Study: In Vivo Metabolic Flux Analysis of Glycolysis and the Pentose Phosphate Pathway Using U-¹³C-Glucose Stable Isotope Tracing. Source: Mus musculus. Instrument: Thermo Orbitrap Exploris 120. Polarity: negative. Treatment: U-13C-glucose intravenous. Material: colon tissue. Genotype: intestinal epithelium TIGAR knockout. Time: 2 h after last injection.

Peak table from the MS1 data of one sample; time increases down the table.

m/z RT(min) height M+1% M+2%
241.1809 0.48 2.2e6 18 -
225.0076 0.48 8.1e5 - -
315.2541 0.48 5.6e5 20 -
135.0452 0.48 4.7e5 - -
230.9969 0.48 3.8e5 - -
529.2766 0.49 1.8e6 16 -
556.3048 0.49 6.0e5 - -
153.0669 0.49 4.8e5 - -
309.1704 0.49 3.9e5 30 -
272.0962 0.49 3.7e5 - -
265.1809 0.49 3.1e5 - -
552.2733 0.49 1.9e6 32 8
236.1054 0.49 1.5e6 16 -
640.2923 0.49 7.3e5 38 -
606.2141 0.49 5.1e5 - -
161.9136 0.49 2.7e5 - -
813.5482 0.49 2.5e5 - -
98.9491 0.49 2.4e5 - -
221.1547 0.50 1.0e6 16 -
884.5376 0.50 5.0e5 - -
655.1983 0.50 3.7e5 43 -
239.1653 0.50 2.4e6 18 -
165.9791 0.50 4.0e5 - -
227.1653 0.50 3.7e5 - -
653.2012 0.50 2.5e5 - -
506.2888 0.51 1.7e6 - -
559.3047 0.51 3.4e5 - -
335.2228 0.51 2.9e5 - -
608.3936 0.51 1.7e6 - -
565.3621 0.51 1.4e6 34 8
538.3514 0.51 1.3e6 - -
300.1024 0.51 9.7e5 - -
557.2892 0.51 8.7e5 - -
810.5292 0.51 8.0e5 51 -
243.1966 0.51 6.0e5 18 -
368.1053 0.51 4.7e5 - -
636.4247 0.51 4.3e5 - -
395.1242 0.51 4.3e5 - -
626.3464 0.51 4.1e5 - -
607.3813 0.51 4.1e5 - -
